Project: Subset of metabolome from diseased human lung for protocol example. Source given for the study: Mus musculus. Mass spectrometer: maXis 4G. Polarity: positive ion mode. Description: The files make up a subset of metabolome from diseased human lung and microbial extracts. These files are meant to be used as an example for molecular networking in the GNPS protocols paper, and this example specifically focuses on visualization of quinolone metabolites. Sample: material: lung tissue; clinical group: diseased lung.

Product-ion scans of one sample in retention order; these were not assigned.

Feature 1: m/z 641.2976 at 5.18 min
641.299 999
638.830 23
638.269 37
612.781 38
589.538 28
585.273 42
584.292 81
584.241 51
583.292 318
525.296 35
477.878 27
464.840 24
448.829 33
428.860 29
410.835 22
387.049 44
214.093 34
129.099 22

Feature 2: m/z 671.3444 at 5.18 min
671.347 999
614.331 43
613.343 125
550.237 32
482.699 36
409.212 31
215.136 30
215.104 43
201.112 48
185.157 29

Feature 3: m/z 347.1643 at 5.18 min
347.165 999
329.052 40
308.884 62
302.872 43
300.057 47
289.882 74
254.853 59
252.910 46
230.931 76
171.005 50

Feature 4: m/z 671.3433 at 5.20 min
671.346 999
614.357 24
614.321 43
614.280 18
613.345 99
575.297 15
197.134 14
141.052 13
129.102 14
127.087 13

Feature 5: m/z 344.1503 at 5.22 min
342.124 639
328.884 506
293.148 999
293.123 932
268.896 500
260.922 586
258.938 513
251.090 520
205.086 599
183.066 979
166.076 606
146.040 893

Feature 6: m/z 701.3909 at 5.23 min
701.397 999
657.253 31
612.731 35
247.135 33

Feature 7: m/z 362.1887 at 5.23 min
362.188 999
338.883 96
329.919 82
329.879 159
315.862 68
311.889 56
299.911 60
289.154 54
264.881 80
208.060 75

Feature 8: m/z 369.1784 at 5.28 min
369.177 999
367.046 47
366.670 50
365.072 62
365.040 48
354.893 53
350.015 56
347.043 81
337.876 57
329.043 92
329.009 83
261.942 38
250.068 36
231.935 52
195.137 35
153.087 36
147.072 61
137.051 56

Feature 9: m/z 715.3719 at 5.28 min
715.378 999
657.365 109

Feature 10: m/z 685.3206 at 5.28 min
685.328 999
628.335 114
627.314 127
550.777 53
444.224 51
410.128 53
272.128 55
136.076 55
120.077 79

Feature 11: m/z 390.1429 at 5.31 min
363.112 177
293.073 353
284.073 836
284.016 162
275.062 346
223.074 252
205.000 168
199.021 999
195.144 268
194.130 284
181.008 206
179.104 273
158.997 220
153.090 254
141.012 310
123.005 202
115.042 341
110.976 261

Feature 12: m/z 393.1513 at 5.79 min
393.155 999
370.150 54
354.887 54
350.875 92
350.374 51
343.082 49
336.859 106
331.198 51
328.839 53
314.844 123
258.937 54
218.119 101
217.116 431
212.927 72
199.019 734
194.130 82
181.007 143
149.092 87

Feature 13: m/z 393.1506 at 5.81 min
393.148 828
387.874 34
377.885 40
368.853 44
359.862 49
350.866 32
336.873 72
335.931 33
270.103 54
221.911 32
219.126 48
218.116 83
217.116 999
215.100 32
199.019 153
177.134 40
149.092 47
107.050 32

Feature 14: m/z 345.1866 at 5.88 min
345.188 999
329.097 47
328.114 104
299.906 71
285.060 76
283.052 58
274.172 121
273.168 356
260.926 54
251.068 48
242.900 51
239.932 63

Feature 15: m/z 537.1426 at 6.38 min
466.107 62
458.128 57
415.124 60
398.080 999
370.078 58
358.068 72
296.068 152
279.037 61
270.081 75
242.068 64
239.036 127
182.022 280
174.049 65
171.060 184
165.061 162
162.050 116
160.041 90
143.083 105

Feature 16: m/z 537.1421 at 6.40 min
467.113 80
428.843 76
399.079 131
398.076 999
388.096 95
350.106 107
296.054 94
277.095 92
270.065 106
242.071 74
239.041 155
182.026 366
180.063 86
171.057 225
165.062 453
162.054 146
160.041 131
143.078 144

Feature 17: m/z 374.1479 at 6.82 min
285.080 447
276.073 812
267.072 248
254.082 181
235.064 119
215.073 239
214.985 204
206.065 230
205.010 122
199.020 999
196.014 261
191.145 181
187.005 236
181.009 129
152.985 132
141.018 212
126.968 132
98.973 145

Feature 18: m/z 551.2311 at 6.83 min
411.132 73
374.148 419
373.090 91
365.146 109
305.106 85
294.085 228
287.090 68
286.082 89
285.081 999
276.072 326
267.068 193
264.073 108
215.075 164
206.069 118
197.065 92
196.012 73
173.013 68
141.017 130

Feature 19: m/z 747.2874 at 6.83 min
570.175 403
569.154 999
551.152 365
551.124 304
509.128 261
509.085 174
481.143 381
481.109 404
411.135 268
403.124 239
402.127 638
393.123 498
391.016 393
331.002 243
232.998 340
214.984 588
186.986 283
126.969 323

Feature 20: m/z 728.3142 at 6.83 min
551.232 93
462.661 113
462.165 233
411.122 73
393.120 79
378.162 110
377.157 767
375.148 113
374.148 999
373.097 202
285.079 334
276.075 280
267.069 127
215.077 104
206.068 90
199.022 388
196.014 75
141.017 64

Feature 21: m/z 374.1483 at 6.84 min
287.097 118
285.081 302
276.074 588
267.069 409
215.073 214
206.067 300
205.017 143
199.021 999
196.010 274
189.010 119
187.006 135
170.995 136
152.986 136
141.017 196
126.970 111
115.039 160
110.974 194
98.973 209

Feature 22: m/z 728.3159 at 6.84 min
462.662 111
462.164 157
411.134 68
378.163 146
377.157 999
375.151 117
374.650 349
374.148 975
373.096 208
294.086 72
285.080 397
276.074 381
267.070 166
254.079 71
215.076 77
199.021 356
196.013 123
187.006 74

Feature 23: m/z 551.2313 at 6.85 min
393.125 51
374.149 281
373.098 36
365.132 46
294.086 102
287.095 37
286.082 67
285.082 999
284.025 52
276.074 216
267.069 61
264.070 60
215.074 64
214.986 58
206.068 107
197.062 42
170.995 36
141.016 72

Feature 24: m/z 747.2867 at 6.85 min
571.165 245
570.708 304
570.172 518
569.155 999
552.167 170
551.139 330
481.140 370
411.134 231
402.129 603
393.117 445
391.024 320
330.994 218
313.051 202
275.008 153
250.979 142
232.994 214
214.987 370
186.983 224

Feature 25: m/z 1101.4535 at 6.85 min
1101.452 255
748.287 604
747.787 272
747.288 999
570.172 304
569.154 480
551.144 210
509.134 245
481.140 206
479.112 252
453.148 239
402.127 862
393.123 512
391.014 362
372.998 225
349.011 170
330.998 307
275.010 257

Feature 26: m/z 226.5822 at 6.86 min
221.040 81
217.080 54
215.074 999
206.069 257
203.038 71
198.984 80
197.061 95
175.065 56
171.073 64
163.114 92
135.080 74
133.100 55
126.967 99
115.053 55
110.973 128
108.958 69
108.042 65
98.973 80

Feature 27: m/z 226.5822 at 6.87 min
221.054 113
219.070 117
217.061 102
215.074 999
206.064 325
203.032 116
197.064 209
177.127 90
175.075 116
163.109 114
149.090 124
135.082 107
133.108 91
131.091 97
126.971 155
110.973 228
107.047 135
98.976 113

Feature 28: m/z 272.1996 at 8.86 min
272.201 999
270.183 225
214.914 8
198.091 18
186.089 21
185.080 98
184.075 130
183.069 8
173.080 45
172.074 127
168.079 13
160.072 49
159.068 250
158.060 14
136.932 10

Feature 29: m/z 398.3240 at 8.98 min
398.325 999
388.822 52
376.050 74
357.864 53
354.889 70
335.178 82
321.207 68
318.867 56
314.209 54
313.202 94
273.868 66
254.873 63

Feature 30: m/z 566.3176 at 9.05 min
566.325 999
564.801 57
564.310 118
563.825 161
563.289 92
509.235 112
508.238 96
507.237 260
503.172 52
258.117 59
198.969 59
184.069 522
166.057 81
146.976 76
105.106 58
104.108 133
